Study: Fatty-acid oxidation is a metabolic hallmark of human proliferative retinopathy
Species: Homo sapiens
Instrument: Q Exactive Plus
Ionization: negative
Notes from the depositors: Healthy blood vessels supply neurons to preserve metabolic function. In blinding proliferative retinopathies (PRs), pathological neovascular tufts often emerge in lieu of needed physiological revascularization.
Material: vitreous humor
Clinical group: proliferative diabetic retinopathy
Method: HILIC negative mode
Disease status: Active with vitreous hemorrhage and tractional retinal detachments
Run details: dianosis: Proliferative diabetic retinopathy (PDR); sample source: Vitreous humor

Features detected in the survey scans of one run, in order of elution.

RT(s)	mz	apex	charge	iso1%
148	175.037	2.5e5	-	-
148	132.092	4.9e5	-	-
148	343.163	2.8e5	-	-
148	283.164	4.7e5	1	11
148	163.061	1.4e5	-	-
149	326.146	2.2e5	-	-
149	356.175	1.3e6	-	-
149	226.075	2.7e5	-	-
149	304.053	9.6e5	-	-
149	181.060	3.4e5	-	-
149	213.093	2.8e5	-	-
149	175.036	2.5e5	-	-
149	125.024	1.7e5	-	-
149	485.313	1.6e5	-	-
149	170.080	1.5e5	-	-
150	283.139	4.3e5	-	-
150	261.059	2.8e5	-	-
150	357.178	2.4e5	-	-
150	359.120	2.3e5	-	-
150	370.191	1.4e5	-	-
150	221.012	6.6e5	-	-
150	212.085	3.5e5	-	-
150	184.095	3.0e5	-	-
150	202.054	1.7e5	-	-
150	318.068	4.5e5	-	-
151	178.087	2.3e5	-	-
151	95.980	2.1e5	-	-
151	156.103	1.7e5	-	-
151	472.179	1.8e5	-	-
151	130.091	1.0e6	-	-
151	225.062	3.1e5	-	-
151	200.039	3.0e5	-	-
152	199.170	1.5e5	-	-
152	100.934	7.2e5	-	-
152	179.050	1.5e5	-	-
152	132.996	1.4e5	-	-
153	212.067	1.2e6	-	-
153	283.114	8.3e5	1	14
153	155.002	6.5e5	-	-
153	310.126	2.1e5	-	-
153	498.930	1.8e5	-	-
153	256.236	1.8e5	-	-
153	76.970	1.7e6	-	-
153	130.092	4.8e5	-	-
153	152.044	3.7e5	-	-
153	382.068	3.2e5	1	11
153	89.044	2.2e5	-	-
154	215.040	1.7e5	-	-
154	112.052	1.9e5	-	-
154	116.072	7.2e5	-	-
154	130.094	2.7e5	-	-
154	130.095	1.4e5	-	-
155	76.970	1.5e6	-	-
155	286.047	1.6e5	-	-
155	249.977	2.5e5	-	-
155	96.977	1.3e5	-	-
155	233.924	2.0e5	-	-
156	117.001	1.9e5	-	-
156	212.067	7.6e5	-	-
156	173.958	1.4e6	-	-
156	131.091	1.1e6	-	-
156	232.979	4.8e5	-	-
156	158.912	3.9e5	-	-
156	105.019	3.0e5	-	-
156	292.891	1.5e5	-	-
156	312.987	1.4e5	-	-
157	247.041	6.9e5	-	-
157	196.994	4.1e5	-	-
158	76.970	1.5e6	-	-
158	232.925	1.2e6	-	-
158	260.956	1.3e5	-	-
158	71.014	2.2e5	-	-
158	100.934	6.1e5	-	-
158	249.038	2.8e5	-	-
158	473.283	2.2e5	-	-
159	168.963	1.4e6	-	-
159	253.021	1.4e6	-	-
159	187.973	9.8e5	-	-
159	155.947	3.6e5	-	-
159	212.061	2.3e5	-	-
159	330.998	1.9e5	-	-
159	202.986	1.5e5	-	-
159	208.935	2.1e5	-	-
159	116.067	1.8e5	-	-
159	234.921	1.4e5	-	-
160	160.912	4.1e5	-	-
160	254.961	2.2e5	-	-
160	125.018	4.1e5	-	-
160	116.067	2.7e5	-	-
160	250.108	1.9e5	-	-
160	136.991	1.5e5	-	-
160	155.002	6.5e5	-	-
161	220.119	6.0e5	-	-
161	177.047	3.7e5	-	-
161	95.980	1.9e5	-	-
161	197.032	1.0e6	-	-
161	274.060	2.9e5	-	-
161	141.023	1.4e5	-	-
162	142.020	1.0e6	-	-
162	100.934	6.2e5	-	-
162	173.009	4.0e5	-	-
162	201.026	2.1e5	-	-
162	316.117	1.6e5	-	-
162	304.053	5.6e5	-	-
162	146.966	2.2e5	-	-
162	254.020	2.1e5	-	-
162	421.227	2.0e5	1	38
162	383.120	1.9e5	-	-
162	353.201	1.5e5	-	-
162	75.009	1.4e5	-	-
162	212.061	2.8e5	-	-
162	356.175	2.4e5	-	-
163	73.089	2.2e5	-	-
163	135.511	1.4e5	-	-
163	180.053	2.2e5	-	-
163	310.133	1.4e5	-	-
163	238.067	1.8e5	-	-
164	290.037	9.5e5	-	-
164	296.135	6.5e5	1	15
164	141.011	2.3e5	-	-
164	284.268	1.5e5	-	-
164	201.136	1.5e5	-	-
164	367.228	7.7e5	1	28
164	212.065	5.5e5	-	-
164	205.054	2.8e5	-	-
164	177.040	1.4e6	-	-
164	255.133	1.1e6	-	-
164	212.084	5.1e5	-	-
164	194.053	4.4e5	-	-
164	86.000	3.3e5	-	-
164	351.094	4.0e5	-	-
165	156.064	3.1e5	-	-
165	170.080	5.7e5	-	-
165	212.061	2.7e5	-	-
165	220.065	2.2e5	-	-
165	100.533	1.8e5	-	-
165	142.020	1.7e6	-	-
165	471.267	1.0e6	-	-
165	309.171	2.3e5	-	-
165	256.136	1.4e5	-	-
166	130.087	1.0e6	-	-
166	127.001	9.6e5	-	-
166	113.022	8.0e5	-	-
166	365.110	2.2e5	-	-
166	201.049	2.1e5	-	-
166	141.011	3.2e5	-	-
166	472.271	3.1e5	-	-
166	227.202	1.6e5	-	-
166	247.062	1.6e5	-	-
166	280.078	3.5e5	-	-
166	175.036	2.8e5	-	-
166	263.107	1.8e5	-	-
166	138.020	1.3e5	-	-
166	119.017	8.5e5	-	-
167	211.065	4.5e5	-	-
167	175.051	3.0e5	-	-
167	233.046	2.6e5	-	-
167	76.970	1.0e6	-	-
167	416.270	3.2e5	1	27
167	293.180	2.6e5	-	-
167	212.061	2.1e5	-	-
167	187.109	1.6e5	-	-
167	102.056	6.4e5	-	-
167	212.092	1.4e5	-	-
168	157.033	1.9e5	-	-
168	211.010	1.8e5	-	-
168	120.425	1.4e5	-	-
168	141.011	4.8e5	-	-
168	459.312	1.7e5	-	-
169	306.149	1.3e5	-	-
169	271.085	1.3e6	-	-
169	99.006	1.2e6	-	-
169	291.102	2.0e5	-	-
169	171.139	1.8e5	-	-
169	195.051	2.9e5	-	-
169	175.036	2.2e5	-	-
170	89.024	1.2e6	-	-
170	141.011	9.3e5	-	-
170	257.070	5.4e5	-	-
170	85.027	1.9e5	-	-
170	314.128	1.4e5	-	-
170	265.148	7.9e5	1	16
170	414.255	3.1e5	-	-
170	493.318	2.9e5	-	-
170	334.144	2.0e5	-	-
170	432.265	2.0e5	-	-
170	476.339	1.4e5	-	-
170	390.255	3.5e5	-	-
170	326.128	1.8e5	-	-
171	391.238	1.5e5	-	-
171	304.170	1.3e5	-	-
171	463.307	3.0e5	-	-
171	267.091	2.4e5	-	-
171	100.497	2.3e5	-	-
171	497.313	2.1e5	-	-
171	406.250	2.0e5	-	-
171	433.297	1.2e6	1	23
171	212.067	5.4e5	-	-
171	194.057	4.7e5	-	-
171	494.302	4.7e5	-	-
